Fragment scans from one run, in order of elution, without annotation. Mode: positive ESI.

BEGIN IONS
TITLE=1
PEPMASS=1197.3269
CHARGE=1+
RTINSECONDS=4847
1179.6948 100
1137.3574 32
1180.6127 26
795.0287 25
1081.8182 23
1139.3181 17
913.6442 16
1136.4713 16
1163.7135 16
885.0524 15
1110.3634 14
874.2047 14
1134.4469 13
923.2535 13
1068.3621 13
1123.3226 13
689.6137 12
1153.7106 12
END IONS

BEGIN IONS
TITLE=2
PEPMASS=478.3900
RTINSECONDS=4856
460.5591 100
461.5361 56
393.2615 24
419.3000 17
418.3540 16
434.9624 12
433.7511 12
420.1583 12
469.8911 10
443.5276 9
442.4256 7
394.1597 7
403.4374 5
371.3907 5
462.4467 5
373.2585 5
449.4956 5
421.2327 5
END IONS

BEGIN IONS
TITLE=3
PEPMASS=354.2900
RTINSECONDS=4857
103.1121 100
175.1518 75
337.3850 45
118.1609 22
335.7830 5
294.3394 3
312.3868 2
END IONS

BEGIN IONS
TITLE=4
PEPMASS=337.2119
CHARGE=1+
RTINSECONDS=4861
320.3575 100
278.2927 43
294.8945 37
293.3331 27
97.0922 22
329.0358 19
316.3477 19
253.3123 19
263.2079 17
179.2106 16
267.7892 14
140.1057 13
251.3140 12
180.1834 11
264.2764 11
227.1689 10
311.8477 10
296.2839 10
END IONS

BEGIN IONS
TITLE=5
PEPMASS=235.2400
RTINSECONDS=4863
138.1493 100
193.1403 81
132.1613 34
175.2098 27
218.2791 27
192.1523 19
165.1672 14
161.2065 7
189.1655 6
121.1417 6
139.0848 6
193.8644 5
179.9422 4
132.9322 4
119.1050 3
END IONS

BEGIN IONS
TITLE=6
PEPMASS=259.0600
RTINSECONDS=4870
162.1291 100
216.8931 25
215.0473 18
231.2937 12
156.8587 12
129.0112 11
218.0496 8
175.1825 8
163.1794 7
185.9700 7
239.0635 6
142.0960 4
143.0813 4
98.1166 4
172.8601 3
144.0719 2
END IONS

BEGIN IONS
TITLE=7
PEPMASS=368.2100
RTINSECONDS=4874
132.1392 100
350.3937 23
308.2330 7
326.3485 4
310.3177 4
324.4001 4
283.2758 2
311.3650 2
END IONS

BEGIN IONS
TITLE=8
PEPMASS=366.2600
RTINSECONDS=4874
154.1207 100
348.2159 34
268.3025 29
97.1015 24
293.7296 23
188.7903 20
96.9670 17
175.1230 16
170.1647 14
END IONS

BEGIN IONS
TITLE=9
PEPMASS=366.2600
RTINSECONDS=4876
348.4297 100
349.3767 51
308.3632 34
240.3029 11
303.3311 9
350.1897 8
152.1983 7
323.3814 5
351.2784 5
293.2697 4
123.1353 4
215.0486 4
260.2323 4
178.8604 4
211.0586 4
163.1206 3
END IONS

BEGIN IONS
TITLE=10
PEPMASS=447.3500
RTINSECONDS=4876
149.0233 100
235.1431 16
361.0261 15
123.1161 11
227.0480 7
333.1811 7
444.1192 6
268.3106 6
106.9100 5
331.3314 5
137.1347 5
301.7386 5
160.8575 5
END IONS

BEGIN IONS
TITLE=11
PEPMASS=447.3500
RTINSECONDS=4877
289.3110 100
141.1485 61
431.2801 61
429.6649 38
307.3347 36
99.1346 15
387.3373 13
389.2030 11
430.4530 7
428.7525 5
390.3471 4
412.4795 4
403.6843 4
405.4584 3
391.3595 3
439.0976 3
401.6913 3
359.2974 3
END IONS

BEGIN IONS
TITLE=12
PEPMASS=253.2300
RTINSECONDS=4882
196.2402 100
138.0837 34
153.1949 23
139.0946 20
140.1680 20
211.1607 13
195.1676 8
156.2014 7
237.2111 3
194.1709 3
END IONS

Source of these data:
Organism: Homo sapiens
Instrument: LTQ Orbitrap Velos
Method: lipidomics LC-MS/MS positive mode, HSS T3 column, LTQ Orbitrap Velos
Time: 48 h
Treatment: icMERS-CoV infection
Material: primary human airway epithelial cells
Dataset: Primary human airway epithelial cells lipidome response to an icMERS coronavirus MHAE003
